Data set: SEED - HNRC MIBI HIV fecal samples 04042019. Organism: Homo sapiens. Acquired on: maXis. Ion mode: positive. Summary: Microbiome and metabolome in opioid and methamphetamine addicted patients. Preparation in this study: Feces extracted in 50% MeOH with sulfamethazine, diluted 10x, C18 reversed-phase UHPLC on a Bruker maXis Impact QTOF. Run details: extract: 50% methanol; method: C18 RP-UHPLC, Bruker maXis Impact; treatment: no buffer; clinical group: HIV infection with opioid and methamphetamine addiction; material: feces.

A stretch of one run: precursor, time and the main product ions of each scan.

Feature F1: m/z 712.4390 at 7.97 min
# mz|RA %
89.0569|5
519.2556|6
712.4391|100

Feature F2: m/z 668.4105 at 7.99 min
# mz|RA %
631.4399|3
665.9023|3
668.4136|100

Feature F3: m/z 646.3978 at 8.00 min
# mz|RA %
520.2764|3
646.3981|100

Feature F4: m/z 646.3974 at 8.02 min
# mz|RA %
177.1113|3
646.3980|100

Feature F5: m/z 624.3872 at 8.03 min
# mz|RA %
477.9897|4
540.0045|11
558.0147|3
622.0295|100
624.3839|6

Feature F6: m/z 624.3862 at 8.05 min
# mz|RA %
475.9956|2
477.9901|5
540.0068|11
558.0171|3
622.0288|100
624.3872|3

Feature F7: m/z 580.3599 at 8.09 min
# mz|RA %
577.3209|7
580.3569|100

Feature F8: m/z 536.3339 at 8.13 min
# mz|RA %
164.0066|27
221.1556|16
277.2166|17
536.3292|100

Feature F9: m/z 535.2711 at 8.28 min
# mz|RA %
281.0502|2
282.2781|3
435.2583|5
436.2532|2
447.2152|4
463.2883|2
506.2281|3
507.2772|12
508.2838|4
535.2706|100

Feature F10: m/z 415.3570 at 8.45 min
# mz|RA %
123.0794|7
151.0749|100
152.0783|17
165.0922|5
177.0886|7
184.8896|7
191.1073|34
192.1090|4

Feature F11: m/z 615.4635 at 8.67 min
# mz|RA %
184.8848|3
337.2351|14
613.4268|4
615.4600|100

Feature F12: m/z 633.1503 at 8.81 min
# mz|RA %
223.0636|5
224.0627|2
225.0628|2
283.0520|2
301.0580|2
355.0696|3
356.0692|3
357.0682|7
358.0732|3
633.1497|100

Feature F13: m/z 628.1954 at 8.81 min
# mz|RA %
223.0634|63
225.0440|37
281.0521|32
285.0092|34
299.0647|47
355.0699|100
356.0700|33
357.0651|28
625.3933|97
626.3923|36

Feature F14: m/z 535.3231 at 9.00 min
# mz|RA %
71.0856|9
282.2790|42
495.2991|51
496.3143|14
535.3274|100

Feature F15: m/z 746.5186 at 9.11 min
# mz|RA %
164.9214|4
222.8797|5
285.8129|4
746.5173|100

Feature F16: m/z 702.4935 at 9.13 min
# mz|RA %
699.4589|1
702.4943|100

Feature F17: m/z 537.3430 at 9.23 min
# mz|RA %
184.8901|11
207.0315|5
282.2793|21
284.8098|5
355.0646|5
401.3055|7
402.3091|6
537.3407|100

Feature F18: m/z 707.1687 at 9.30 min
# mz|RA %
164.9196|4
223.0715|3
281.0493|2
299.0633|4
355.0716|3
356.0706|3
357.0682|6
427.3145|4
431.0859|3
707.1682|100

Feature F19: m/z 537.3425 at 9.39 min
# mz|RA %
184.8911|8
256.2641|8
282.2793|31
283.2791|10
299.3024|4
311.2999|13
355.0744|4
537.3430|100

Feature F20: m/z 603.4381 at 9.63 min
# mz|RA %
103.9833|8
131.0094|5
174.0591|6
253.1187|4
267.1345|34
268.1353|8
324.2037|100
325.2086|36
601.4164|6
603.4359|100

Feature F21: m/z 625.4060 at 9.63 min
# mz|RA %
393.9709|3
455.9869|2
475.9915|4
477.9907|6
540.0056|12
541.0117|2
558.0162|4
622.0291|100
623.0314|24
625.4009|8

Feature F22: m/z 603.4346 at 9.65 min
# mz|RA %
131.0076|6
174.0629|7
213.0840|9
267.1331|39
268.1364|11
324.2025|100
325.2046|19
356.1935|11
601.4203|5
603.4370|63

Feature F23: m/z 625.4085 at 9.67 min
# mz|RA %
393.9688|2
413.9748|2
477.9883|5
540.0069|12
558.0173|3
622.0285|100
623.0327|24

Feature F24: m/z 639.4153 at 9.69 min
# mz|RA %
80.9469|5
174.0631|5
253.1134|7
267.1331|26
284.8123|9
324.2029|91
325.2073|17
603.4333|100
604.4393|37
605.4446|13

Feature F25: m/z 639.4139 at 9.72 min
# mz|RA %
80.9461|6
174.0623|5
267.1347|13
324.2008|48
325.2071|9
355.0696|6
603.4352|100
604.4413|31
605.4389|10
637.1442|5

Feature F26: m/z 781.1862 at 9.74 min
# mz|RA %
223.0645|3
225.0545|3
286.0136|3
355.0685|8
356.0730|4
357.0675|6
373.1005|3
429.3318|5
625.4241|7
781.1865|100

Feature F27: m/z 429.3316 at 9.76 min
# mz|RA %
62.9838|4
163.1091|10
165.0896|24
166.0932|8
184.8873|10
191.1057|4
215.1426|7
219.1401|5
427.3018|11
429.3312|100

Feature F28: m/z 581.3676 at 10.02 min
# mz|RA %
80.9483|3
142.9371|4
184.8902|5
216.9212|2
296.2624|2
310.3151|3
443.3485|3
578.5122|22
579.5140|12
581.3646|100

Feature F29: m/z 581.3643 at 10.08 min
# mz|RA %
142.9375|3
184.8864|2
216.9203|3
284.8156|2
578.5157|6
579.5133|2
581.3649|100

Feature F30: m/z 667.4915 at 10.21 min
# mz|RA %
158.9619|2
206.8912|2
262.2526|3
667.4921|100

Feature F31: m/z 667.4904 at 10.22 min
# mz|RA %
262.2580|3
284.8227|4
598.4500|3
629.4647|3
664.6129|3
667.4895|100

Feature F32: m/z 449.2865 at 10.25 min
# mz|RA %
184.8866|7
187.0350|15
188.0408|4
449.2866|100

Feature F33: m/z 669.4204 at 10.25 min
# mz|RA %
622.0436|3
629.3684|13
630.3715|4
667.4897|26
669.4185|100

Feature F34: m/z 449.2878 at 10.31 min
# mz|RA %
184.8898|5
187.0360|23
449.2854|100

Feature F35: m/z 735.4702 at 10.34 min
# mz|RA %
80.9467|8
419.2553|8
592.5374|3
669.4139|4
677.5093|21
678.5161|11
699.4941|100
700.4952|50
701.5034|11
735.4722|6

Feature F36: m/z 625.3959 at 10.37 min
# mz|RA %
393.9687|3
413.9802|3
455.9869|4
475.9909|3
477.9885|6
540.0047|13
558.0165|4
622.0288|100
623.0317|26
625.3925|17

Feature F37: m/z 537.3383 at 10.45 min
# mz|RA %
80.9480|4
184.8949|2
216.9221|2
281.2950|2
282.2802|19
283.2753|2
318.7952|2
363.7873|3
426.7962|3
537.3387|100

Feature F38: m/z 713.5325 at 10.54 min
# mz|RA %
675.4849|6
713.5297|100

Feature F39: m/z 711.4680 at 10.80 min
# mz|RA %
80.9475|11
208.8891|5
419.2505|16
653.5145|34
654.5157|14
675.4948|100
676.4954|51
677.5037|10
709.1789|10
711.4731|5

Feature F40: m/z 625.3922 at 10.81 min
# mz|RA %
393.9736|3
413.9743|2
476.0002|3
477.9893|6
540.0052|12
541.0073|4
558.0160|6
622.0286|100
623.0328|28
625.3921|32

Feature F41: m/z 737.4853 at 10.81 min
# mz|RA %
80.9482|18
419.2587|16
675.4975|41
676.4958|31
679.5270|19
680.5259|9
701.5099|100
702.5111|48
703.5171|10
735.4556|11

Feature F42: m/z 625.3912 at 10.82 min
# mz|RA %
289.9408|2
393.9708|3
455.9880|2
475.9971|2
477.9888|5
540.0047|10
558.0197|3
622.0284|100
623.0305|27
625.3936|33

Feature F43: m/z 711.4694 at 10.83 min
# mz|RA %
80.9464|19
419.2500|10
420.2624|7
431.2162|5
607.3890|6
653.5120|27
654.5146|12
675.4909|100
676.5019|44
677.4986|17

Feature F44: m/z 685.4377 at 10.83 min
# mz|RA %
683.4352|2
685.4354|100

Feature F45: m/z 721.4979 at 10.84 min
# mz|RA %
419.2516|6
420.2561|2
495.2683|3
675.4940|31
676.4968|14
677.4960|3
685.4363|100
686.4399|13

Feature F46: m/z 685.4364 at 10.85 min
# mz|RA %
684.7139|1
685.4357|100

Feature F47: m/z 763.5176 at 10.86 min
# mz|RA %
101.0702|100
102.0724|10
419.2595|3
701.5062|16
702.5139|12
760.4819|3
760.5811|4
761.4634|4
761.5417|3
761.5861|3

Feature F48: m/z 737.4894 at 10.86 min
# mz|RA %
80.9470|6
419.2525|8
675.4971|7
679.5272|17
680.5330|10
685.4389|5
701.5079|100
702.5106|34
735.4910|7
737.4910|6

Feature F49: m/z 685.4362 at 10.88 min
# mz|RA %
685.4360|100
685.5382|1

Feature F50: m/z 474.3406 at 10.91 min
# mz|RA %
208.0425|13
209.0501|4
471.3372|2
472.3380|1
474.3400|100

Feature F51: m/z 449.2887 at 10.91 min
# mz|RA %
184.8901|4
187.0376|14
449.2882|100

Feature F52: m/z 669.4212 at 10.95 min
# mz|RA %
158.9626|5
226.9517|7
667.4203|4
669.4168|100

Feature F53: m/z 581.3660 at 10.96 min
# mz|RA %
80.9467|3
216.9219|3
226.9507|2
581.3666|100

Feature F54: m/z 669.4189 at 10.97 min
# mz|RA %
216.9241|3
226.9512|7
416.3083|3
669.4189|100

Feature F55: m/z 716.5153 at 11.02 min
# mz|RA %
216.9216|6
218.9149|4
226.9495|5
460.2741|24
461.2811|4
713.4449|73
713.9868|5
714.4491|33
714.8322|5
716.5199|100

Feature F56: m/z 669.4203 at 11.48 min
# mz|RA %
158.9658|4
226.9511|7
669.4193|100

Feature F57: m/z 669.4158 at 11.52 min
# mz|RA %
158.9601|3
200.9494|3
226.9524|9
666.4451|4
669.4169|100

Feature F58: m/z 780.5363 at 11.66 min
# mz|RA %
226.9521|4
617.5135|5
714.4428|5
736.5060|5
780.5359|100

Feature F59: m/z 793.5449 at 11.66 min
# mz|RA %
216.9239|3
226.9507|3
669.4160|3
759.0263|3
793.5415|100

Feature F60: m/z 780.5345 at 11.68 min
# mz|RA %
226.9502|9
735.7523|5
780.5351|100
